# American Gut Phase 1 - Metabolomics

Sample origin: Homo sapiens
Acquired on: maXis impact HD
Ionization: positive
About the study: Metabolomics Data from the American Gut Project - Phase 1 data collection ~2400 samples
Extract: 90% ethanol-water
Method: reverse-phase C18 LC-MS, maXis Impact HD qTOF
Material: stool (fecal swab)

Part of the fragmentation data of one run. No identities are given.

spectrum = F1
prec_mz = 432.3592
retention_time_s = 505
80.9684 | 841
81.0675 | 1051
83.0831 | 721
98.9835 | 10000
109.0971 | 691
111.1160 | 871
116.9963 | 871
149.0999 | 660
151.0753 | 1982
152.0826 | 1532
153.0515 | 931
163.0755 | 660
164.0818 | 3875
164.1133 | 691
165.0887 | 7749
178.9849 | 630
180.9788 | 961
187.1015 | 751
189.0671 | 931
189.0915 | 2673
191.1060 | 5015
192.1090 | 660
193.1031 | 991
206.1266 | 721
213.0049 | 841
214.9856 | 660
241.1657 | 660
280.1473 | 901
311.2856 | 841
394.3253 | 901
394.3868 | 721
415.3575 | 961
417.3830 | 751
430.2778 | 660
430.3820 | 1501
432.3603 | 7510

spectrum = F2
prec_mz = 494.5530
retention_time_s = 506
81.0683 | 3499
83.0845 | 4747
98.9852 | 10000
99.1139 | 2500
107.0816 | 2748
114.9104 | 2624
134.0910 | 2998
135.1138 | 2500
155.0992 | 4373
173.0229 | 2374
213.1405 | 3873
219.2155 | 4123
247.7294 | 2125
255.2370 | 2000
269.2078 | 2125
270.3124 | 2748
325.3094 | 5748
326.3217 | 5248
432.4298 | 3749
433.1414 | 2874
433.3362 | 3873
454.3336 | 2874
461.4253 | 2748
479.3645 | 3873
492.3641 | 3499
492.4879 | 2000

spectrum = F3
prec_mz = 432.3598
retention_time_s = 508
98.9843 | 4973
109.0650 | 290
109.0923 | 254
110.1052 | 290
123.0813 | 300
135.0798 | 735
137.0587 | 281
138.1444 | 454
141.1256 | 281
151.0755 | 1425
151.1520 | 290
152.0818 | 908
164.0516 | 372
164.0823 | 2360
165.0935 | 1143
175.0800 | 408
188.0741 | 281
189.0915 | 934
190.0899 | 817
191.1067 | 10000
192.1068 | 1388
194.9907 | 272
197.0107 | 417
205.1159 | 272
206.1269 | 309
217.1243 | 517
250.9005 | 254
267.1735 | 245
293.2894 | 309
295.3011 | 417
325.3135 | 599
414.3125 | 272
414.3477 | 807
415.2737 | 272
416.3882 | 254
432.3589 | 9102

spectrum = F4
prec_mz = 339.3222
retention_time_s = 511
83.0871 | 2133
114.0815 | 1985
123.1155 | 1617
125.0970 | 1323
128.1054 | 4192
135.1157 | 1838
142.1226 | 1471
156.1350 | 1691
167.1359 | 1617
171.1155 | 1985
179.1077 | 1323
199.1468 | 2059
209.2264 | 1177
256.2617 | 1177
260.2488 | 2279
283.3532 | 1544
284.2917 | 1177
300.2791 | 2427
320.3392 | 1691
324.1648 | 1396
324.3316 | 2720
337.1738 | 2427
337.2376 | 1691
339.3256 | 10000

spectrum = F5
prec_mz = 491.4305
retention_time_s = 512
89.0608 | 5347
90.0611 | 2452
97.0993 | 1383
99.1182 | 4844
111.1155 | 3584
133.0848 | 6226
134.0678 | 1321
149.1338 | 2201
164.0775 | 1636
167.1778 | 1383
177.1170 | 1510
186.0682 | 2013
237.1806 | 1195
239.1502 | 6792
240.1444 | 2264
255.2321 | 1195
275.0676 | 1636
284.2646 | 1321
297.3223 | 1447
301.1464 | 1383
311.2899 | 7798
333.2234 | 1510
334.0519 | 1824
341.3373 | 2893
342.3429 | 3647
351.1896 | 1949
352.2104 | 1761
393.3179 | 1006
419.2761 | 1069
433.2516 | 1510
439.3064 | 1069
447.4021 | 3711
462.1056 | 1949
488.3621 | 1069
489.3450 | 1383
491.4345 | 10000

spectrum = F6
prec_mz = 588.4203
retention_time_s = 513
89.0595 | 861
102.0689 | 272
115.1103 | 1382
117.0925 | 1471
133.0847 | 603
160.1303 | 309
175.1252 | 625
177.1133 | 279
199.1265 | 279
199.1689 | 1103
215.1300 | 1066
221.9102 | 456
227.2006 | 10000
228.2029 | 1729
233.1731 | 456
255.2372 | 500
256.2360 | 279
260.9446 | 309
283.2639 | 316
289.1569 | 294
291.2199 | 353
303.1852 | 471
310.3108 | 345
311.2943 | 1530
312.3123 | 522
334.2304 | 338
340.0447 | 382
345.3590 | 441
366.7575 | 302
403.3114 | 331
443.2593 | 316
534.4364 | 302
544.1245 | 397
585.4341 | 8296
585.9107 | 691
586.4338 | 4346

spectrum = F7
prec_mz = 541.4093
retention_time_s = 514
78.0826 | 109
79.0532 | 121
87.0414 | 163
117.0962 | 121
142.0278 | 1345
153.1617 | 134
171.1389 | 142
199.1328 | 96
200.1419 | 92
215.1206 | 134
227.0198 | 96
227.1957 | 151
249.7167 | 101
256.2593 | 113
257.2036 | 105
259.1576 | 197
283.2659 | 197
287.2238 | 88
319.1076 | 130
321.1712 | 113
352.3154 | 109
357.0615 | 168
367.2673 | 96
395.3289 | 109
411.2670 | 113
452.1482 | 159
494.7778 | 96
497.2972 | 88
517.3471 | 147
523.8497 | 142
538.4301 | 142
538.5621 | 113
539.2728 | 109
539.4113 | 251
539.4861 | 96
541.4076 | 10000

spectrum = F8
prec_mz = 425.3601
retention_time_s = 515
81.0713 | 662
137.1331 | 662
155.0892 | 613
165.0869 | 1152
167.0671 | 564
167.0995 | 515
175.1093 | 539
207.0303 | 441
211.2032 | 392
231.1411 | 956
233.0350 | 466
234.1330 | 735
322.2177 | 588
325.2962 | 1078
341.0173 | 490
349.3453 | 466
352.2919 | 735
369.3165 | 515
392.2954 | 441
422.7071 | 417
423.2376 | 441
423.3164 | 3137
425.3576 | 10000

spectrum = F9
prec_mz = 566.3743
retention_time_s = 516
133.0605 | 225
143.9755 | 240
161.1220 | 233
175.1329 | 315
199.1313 | 383
222.1444 | 285
223.1397 | 255
227.1518 | 315
227.2013 | 4880
228.2065 | 976
242.2437 | 285
255.2297 | 360
283.2570 | 503
285.2207 | 225
291.8592 | 248
298.2331 | 263
301.6998 | 225
309.2803 | 901
310.2770 | 540
310.3096 | 518
311.2940 | 2200
312.2983 | 488
323.2144 | 315
382.1881 | 270
399.3691 | 225
488.0949 | 225
541.3714 | 781
551.7948 | 330
563.3332 | 225
563.8908 | 743
564.4301 | 465
564.4741 | 270
564.8441 | 390
566.3742 | 10000

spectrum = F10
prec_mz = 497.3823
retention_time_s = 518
85.1010 | 176
97.1015 | 176
98.9829 | 659
109.1019 | 115
121.0959 | 247
125.1131 | 126
133.0856 | 115
147.1189 | 99
160.0737 | 280
172.1379 | 115
213.1089 | 115
213.2365 | 93
218.1548 | 121
267.1743 | 137
284.8012 | 88
288.1989 | 148
302.2293 | 137
313.3048 | 126
317.3492 | 137
319.3392 | 115
376.3501 | 154
377.3834 | 231
409.3361 | 110
421.6626 | 231
456.4701 | 214
477.3576 | 115
481.3667 | 110
482.3926 | 176
490.8984 | 99
494.4922 | 363
494.5656 | 7271
495.1411 | 115
495.3905 | 110
495.5044 | 159
495.5697 | 2499
497.3815 | 10000

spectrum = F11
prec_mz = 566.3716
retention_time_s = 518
81.0701 | 410
89.0631 | 571
117.0906 | 385
131.0657 | 323
149.1335 | 460
165.0879 | 609
175.1273 | 683
182.0982 | 485
186.1272 | 422
199.1686 | 373
207.2029 | 435
227.1978 | 3105
228.1991 | 447
237.1083 | 335
241.1572 | 398
270.2917 | 485
283.2695 | 1180
299.3115 | 584
301.2174 | 696
310.3128 | 385
311.2918 | 1689
312.2932 | 571
325.2999 | 360
354.0107 | 311
369.8178 | 596
411.3104 | 335
429.2961 | 348
444.2770 | 497
508.4977 | 360
563.3682 | 1068
563.8832 | 584
564.3690 | 311
564.4526 | 472
564.5252 | 335
566.3743 | 10000

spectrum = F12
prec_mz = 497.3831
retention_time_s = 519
81.0737 | 323
86.1038 | 313
97.0996 | 240
98.9837 | 1011
99.0790 | 198
116.9948 | 240
137.1356 | 219
140.9922 | 323
151.1532 | 261
158.1300 | 240
160.0745 | 334
162.0758 | 355
173.0249 | 365
181.1650 | 334
188.0631 | 209
215.1245 | 209
227.1949 | 261
243.2935 | 375
249.2395 | 209
267.1726 | 302
270.1782 | 209
277.2951 | 1022
288.1835 | 313
363.2978 | 355
451.3509 | 209
454.1618 | 219
457.3384 | 490
490.1933 | 250
490.5077 | 375
492.5284 | 417
494.2204 | 250
494.3185 | 261
494.5652 | 10000
495.4154 | 334
495.5700 | 4724
497.3793 | 5894
